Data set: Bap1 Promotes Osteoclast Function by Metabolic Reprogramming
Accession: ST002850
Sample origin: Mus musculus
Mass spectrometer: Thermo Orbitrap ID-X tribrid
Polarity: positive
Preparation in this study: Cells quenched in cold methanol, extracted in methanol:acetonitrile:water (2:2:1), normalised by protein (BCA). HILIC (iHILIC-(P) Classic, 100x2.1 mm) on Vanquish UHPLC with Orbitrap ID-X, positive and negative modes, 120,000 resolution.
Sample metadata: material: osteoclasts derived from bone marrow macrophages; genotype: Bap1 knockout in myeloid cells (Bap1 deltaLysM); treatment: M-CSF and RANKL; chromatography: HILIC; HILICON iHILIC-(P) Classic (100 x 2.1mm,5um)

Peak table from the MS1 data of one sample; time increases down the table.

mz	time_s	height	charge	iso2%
219.994	669	2.9e3	-	-
113.035	669	2.6e3	-	-
114.066	671	7.0e4	-	-
132.077	671	1.8e4	-	-
596.809	671	8.0e3	-	-
228.159	671	4.3e3	-	-
161.096	671	3.7e3	-	-
410.041	671	3.7e3	-	-
147.076	671	3.5e3	-	-
142.035	671	3.3e3	-	-
112.039	671	3.2e3	-	-
354.939	671	2.9e3	-	-
204.123	671	2.9e3	-	-
97.065	673	7.8e3	-	-
420.857	673	6.8e3	-	-
376.893	673	4.4e3	-	-
161.082	673	4.4e3	-	-
278.211	673	4.2e3	-	-
138.055	673	3.8e3	-	-
211.133	673	3.7e3	-	-
162.103	673	3.7e3	-	-
124.084	673	3.6e3	-	-
171.121	673	3.4e3	-	-
403.232	673	3.2e3	-	-
88.051	673	3.2e3	-	-
574.839	673	3.1e3	-	-
167.107	673	3.1e3	-	-
184.133	673	2.8e3	-	-
454.829	673	2.6e3	-	-
136.062	675	5.5e4	-	-
396.887	675	9.5e3	-	-
194.104	675	8.5e3	-	-
105.954	675	5.6e3	-	-
113.107	675	5.5e3	-	-
128.107	675	4.2e3	-	-
402.886	675	3.3e3	-	-
146.980	677	1.6e5	-	-
604.384	677	1.8e4	-	-
123.964	677	1.4e4	-	-
456.837	677	5.2e3	-	-
186.112	677	4.8e3	-	-
139.075	677	4.6e3	-	-
658.826	677	4.2e3	-	-
229.199	677	3.4e3	-	-
405.200	677	3.3e3	-	-
271.227	677	3.1e3	-	-
87.044	677	2.7e3	-	-
195.113	677	2.6e3	-	-
432.023	677	2.5e3	-	-
235.913	679	2.2e4	-	-
298.912	679	1.3e4	-	-
181.097	679	4.0e3	-	-
227.128	679	3.9e3	-	-
156.102	679	3.6e3	-	-
101.060	679	3.2e3	-	-
254.175	679	2.7e3	-	-
123.055	681	1.7e5	-	-
116.082	681	6.1e3	-	-
412.873	681	5.9e3	-	-
478.848	681	5.9e3	-	-
418.869	681	5.7e3	-	-
87.067	681	4.3e3	-	-
204.138	681	4.3e3	-	-
124.040	681	2.8e3	-	-
134.097	681	2.6e3	-	-
213.148	681	2.6e3	-	-
102.128	683	5.4e4	-	-
123.067	683	1.6e4	-	-
235.966	683	1.4e4	-	-
111.080	683	6.5e3	-	-
169.097	683	5.9e3	-	-
434.855	683	5.9e3	-	-
69.045	683	5.2e3	-	-
133.076	683	5.0e3	-	-
139.123	683	3.6e3	-	-
147.092	683	3.6e3	-	-
297.243	683	2.8e3	-	-
171.113	685	6.0e4	-	-
75.055	685	1.7e4	-	-
236.909	685	7.6e3	-	-
112.076	685	6.8e3	-	-
280.902	685	6.7e3	-	-
398.875	685	6.0e3	-	-
237.911	685	5.7e3	-	-
514.858	685	5.6e3	-	-
262.238	685	5.2e3	-	-
236.950	685	4.8e3	-	-
324.909	685	4.6e3	-	-
180.102	685	4.4e3	-	-
125.096	685	4.3e3	-	-
181.122	685	4.3e3	-	-
636.801	685	3.7e3	-	-
418.881	687	3.4e4	-	-
594.845	687	1.1e4	-	-
140.082	687	8.6e3	-	-
616.827	687	8.1e3	-	-
180.138	687	7.6e3	-	-
540.822	687	5.5e3	-	-
173.082	687	5.5e3	-	-
133.063	687	4.9e3	-	-
199.152	687	4.0e3	-	-
106.086	687	3.5e3	-	-
658.784	687	3.4e3	-	-
138.103	687	3.3e3	-	-
137.065	687	2.6e3	-	-
127.062	687	2.6e3	-	-
146.980	689	1.6e5	-	-
157.170	689	9.4e4	-	-
242.917	689	8.4e4	-	-
121.966	689	2.5e4	-	-
192.088	689	6.3e3	-	-
102.091	689	5.4e3	-	-
680.765	689	4.6e3	-	-
168.066	689	4.0e3	-	-
146.118	689	3.7e3	-	-
172.097	689	3.2e3	-	-
154.097	689	2.5e3	-	-
74.060	690	1.5e4	-	-
258.891	690	8.0e3	-	-
280.873	690	7.5e3	-	-
638.809	690	7.2e3	-	-
320.894	690	6.1e3	-	-
153.077	690	4.9e3	-	-
144.102	690	4.0e3	-	-
440.863	692	3.3e4	-	-
462.845	692	2.8e4	-	-
484.827	692	1.1e4	-	-
136.076	692	9.8e3	-	-
103.956	692	7.7e3	-	-
302.855	692	7.2e3	-	-
382.869	692	6.2e3	-	-
342.876	692	5.1e3	-	-
197.117	692	4.4e3	-	-
162.103	692	4.0e3	-	-
139.098	692	3.5e3	-	-
99.067	692	3.5e3	-	-
164.082	692	3.3e3	-	-
131.118	694	3.7e4	-	-
72.081	694	2.3e4	-	-
213.098	694	1.4e4	-	-
218.186	694	9.6e3	-	-
112.112	694	8.1e3	-	-
560.810	694	5.6e3	-	-
123.055	696	1.6e5	-	-
198.953	696	9.3e4	-	-
140.143	696	4.8e3	-	-
257.948	696	4.0e3	-	-
242.917	698	1.5e5	-	-
264.899	700	1.2e5	-	-
370.863	700	2.4e4	-	-
202.925	700	1.2e4	-	-
234.077	700	9.5e3	-	-
286.881	702	7.4e4	-	-
326.874	702	3.7e4	-	-
392.845	702	2.0e4	-	-
538.828	702	1.9e4	-	-
454.846	702	1.5e4	-	-
622.810	702	1.2e4	-	-
128.957	703	1.6e5	-	-
234.911	703	7.0e4	-	-
128.960	703	3.6e4	-	-
128.946	703	2.2e4	-	-
636.793	705	1.3e5	-	-
316.921	705	1.3e5	-	-
356.913	705	1.0e5	-	-
422.885	705	9.6e4	-	-
250.949	705	9.3e4	-	-
760.793	705	8.8e4	-	-
906.776	705	8.0e4	-	-
782.775	705	7.3e4	-	-
104.992	705	5.6e4	-	-
665.821	705	5.3e4	-	-
623.829	705	5.0e4	-	-
581.838	705	4.9e4	-	-
234.927	705	4.0e4	-	-
791.793	705	4.0e4	-	-
749.802	705	3.9e4	-	-
727.821	705	3.9e4	-	-
400.903	705	3.8e4	-	-
274.921	705	3.7e4	-	-
612.838	705	3.6e4	-	-
302.905	705	3.5e4	-	-
844.775	705	3.5e4	-	-
718.802	705	3.3e4	-	-
833.784	705	3.3e4	-	-
634.820	705	3.3e4	-	-
780.802	705	3.2e4	-	-
274.917	705	2.9e4	-	-
234.924	705	2.9e4	-	-
408.870	705	2.6e4	-	-
804.758	705	2.6e4	-	-
603.820	705	2.5e4	-	-
528.849	705	2.5e4	-	-
645.811	705	2.4e4	-	-
658.776	705	2.2e4	-	-
519.838	705	2.0e4	-	-
342.898	705	2.0e4	-	-
643.839	705	2.0e4	-	-
68.728	705	1.9e4	-	-
86.909	705	1.8e4	-	-
853.793	705	1.8e4	-	-
864.784	705	1.7e4	-	-
758.821	705	1.7e4	-	-
506.868	705	1.7e4	-	-
68.727	705	1.6e4	-	-
340.898	705	1.6e4	-	-
85.221	705	1.3e4	-	-
252.928	707	1.6e5	-	-
800.812	707	1.5e5	1	-
358.893	707	1.4e5	-	-
822.794	707	1.1e5	1	-
694.848	707	9.9e4	-	-
884.793	707	9.1e4	-	-
610.866	707	7.3e4	-	-
173.479	707	6.7e4	-	-
696.821	707	5.4e4	-	-
707.812	707	4.9e4	-	-
769.812	707	4.6e4	-	-
314.903	707	4.0e4	-	-
720.775	707	3.5e4	-	-
462.878	707	3.5e4	-	-
811.803	707	3.3e4	-	-
168.942	707	3.1e4	-	-
274.924	707	2.9e4	-	-
550.838	707	2.8e4	-	-
243.218	707	2.6e4	-	-
539.847	707	2.6e4	-	-
990.757	707	2.2e4	-	-
84.911	707	2.2e4	-	-
862.811	707	2.0e4	-	-
687.802	707	1.9e4	-	-
666.322	707	1.8e4	-	-
168.953	707	1.8e4	-	-
674.836	707	1.5e4	-	-
85.220	707	1.5e4	-	-
656.803	707	1.3e4	-	-
729.792	707	1.3e4	-	-
354.895	707	1.3e4	-	-
917.766	707	1.3e4	-	-
778.830	708	5.8e4	-	-
561.829	708	2.5e4	-	-
340.892	708	2.2e4	-	-
236.933	708	2.1e4	-	-
348.881	708	1.2e4	-	-
104.008	708	8.9e3	-	-
234.925	710	6.3e4	-	-
274.919	710	6.3e4	-	-
968.775	710	4.1e4	-	-
170.950	710	3.4e4	-	-
128.960	710	3.3e4	-	-
673.808	710	3.3e4	-	-
212.936	710	2.3e4	-	-
788.788	710	2.1e4	-	-
292.876	710	1.6e4	-	-
128.909	710	1.3e4	-	-
332.869	710	8.9e3	-	-
502.813	712	1.2e5	-	-
714.767	712	8.9e4	-	-
296.918	712	8.9e4	-	-
234.912	712	7.9e4	-	-
274.903	712	6.4e4	-	-
652.767	712	4.7e4	-	-
382.879	712	4.5e4	-	-
838.766	712	4.3e4	-	-
662.817	712	4.1e4	-	-
776.767	712	3.3e4	-	-
984.749	712	3.2e4	-	-
777.798	712	3.1e4	-	-
746.800	712	3.0e4	-	-
798.749	712	2.5e4	-	-
374.867	712	2.5e4	-	-
735.808	712	2.5e4	-	-
841.772	712	2.4e4	-	-
589.826	712	2.4e4	-	-
510.851	712	2.1e4	-	-
597.811	712	2.1e4	-	-
715.798	712	2.0e4	-	-
465.886	712	1.9e4	-	-
757.788	712	1.9e4	-	-
650.794	712	1.6e4	-	-
608.803	713	1.7e5	1	-
648.822	713	1.6e5	1	-
564.839	713	1.6e5	1	-
692.785	713	1.4e5	-	-
480.857	713	1.4e5	-	-
546.803	713	1.3e5	-	-
542.857	713	1.1e5	-	-
732.803	713	1.1e5	-	-
358.854	713	1.0e5	-	-
630.785	713	9.7e4	-	-
568.785	713	8.5e4	-	-
816.786	713	8.3e4	-	-
754.785	713	7.1e4	-	-
332.895	713	4.8e4	-	-
710.822	713	4.8e4	-	-
438.859	713	3.9e4	-	-
900.768	713	3.7e4	-	-
372.887	713	3.1e4	-	-
626.840	713	2.9e4	-	-
128.944	713	2.8e4	-	-
266.923	713	2.8e4	-	-
726.791	713	2.7e4	-	-
794.804	713	2.5e4	-	-
128.962	713	2.4e4	-	-
723.786	713	2.0e4	-	-
358.861	713	2.0e4	-	-
485.834	713	1.6e4	-	-
622.798	713	1.5e4	-	-
478.852	713	1.4e4	-	-
710.758	713	1.4e4	-	-
742.767	713	1.2e4	-	-
274.936	713	1.2e4	-	-
250.884	715	2.1e4	-	-
709.790	715	1.9e4	-	-
226.910	715	1.7e4	-	-
138.919	715	1.6e4	-	-
290.880	717	7.4e4	-	-
173.478	717	7.0e4	-	-
144.924	717	4.5e4	-	-
646.759	717	4.0e4	-	-
730.741	717	3.4e4	-	-
832.760	717	2.5e4	-	-
582.812	717	1.1e4	-	-
604.793	717	8.8e3	-	-
542.793	717	8.7e3	-	-
456.812	719	1.4e5	-	-
434.830	719	1.3e5	-	-
224.912	719	1.3e5	-	-
686.777	719	9.6e4	-	-
518.813	719	8.9e4	-	-
186.918	719	8.8e4	-	-
602.795	719	8.3e4	-	-
540.795	719	8.2e4	-	-
624.777	719	7.0e4	-	-
268.902	719	6.4e4	-	-
708.759	719	6.1e4	-	-
580.813	719	6.1e4	-	-
291.888	719	6.0e4	-	-
494.768	719	5.9e4	-	-
664.796	719	5.9e4	-	-
357.859	719	5.8e4	-	-
450.804	719	4.8e4	-	-
496.831	719	4.6e4	-	-
518.786	719	4.6e4	-	-
562.777	719	4.6e4	-	-
558.831	719	4.3e4	-	-
396.874	719	3.8e4	-	-
770.759	719	3.7e4	-	-
702.751	719	3.6e4	-	-
584.759	719	3.4e4	-	-
80.954	719	3.3e4	-	-
618.769	719	3.0e4	-	-
312.892	719	2.8e4	-	-
556.768	719	2.8e4	-	-
390.802	719	2.7e4	-	-
348.869	719	2.7e4	-	-
336.872	719	2.6e4	-	-
534.787	719	2.5e4	-	-
574.805	719	2.5e4	-	-
578.751	719	2.3e4	-	-
250.899	719	2.3e4	-	-
688.776	719	2.1e4	-	-
504.836	719	1.9e4	-	-
458.810	719	1.8e4	-	-
642.813	719	1.7e4	-	-
454.833	719	1.5e4	-	-
240.886	719	1.3e4	-	-
662.733	719	1.2e4	-	-
605.798	719	1.2e4	-	-
668.741	719	1.2e4	-	-
496.766	719	1.0e4	-	-
282.840	720	1.6e5	-	-
350.848	720	1.3e5	-	-
428.796	720	7.6e4	-	-
144.931	720	5.2e4	-	-
472.786	720	4.1e4	-	-
284.838	720	3.3e4	-	-
680.769	720	3.0e4	-	-
640.750	720	2.6e4	-	-
352.846	720	2.1e4	-	-
480.792	720	2.0e4	-	-
764.751	720	1.8e4	-	-
786.733	720	1.5e4	-	-
412.849	720	1.5e4	-	-
736.750	720	1.4e4	-	-
382.796	720	6.4e3	-	-
322.832	722	1.4e5	-	-
388.804	722	1.2e5	-	-
202.892	722	4.3e4	-	-
748.777	722	3.8e4	-	-
366.822	722	3.2e4	-	-
338.806	722	1.6e4	-	-
724.733	722	1.5e4	-	-
444.770	722	1.4e4	-	-
452.802	722	1.2e4	-	-
368.820	722	1.1e4	-	-
430.795	722	1.1e4	-	-
520.810	722	8.6e3	-	-
324.830	724	3.5e4	-	-
302.855	724	3.4e4	-	-
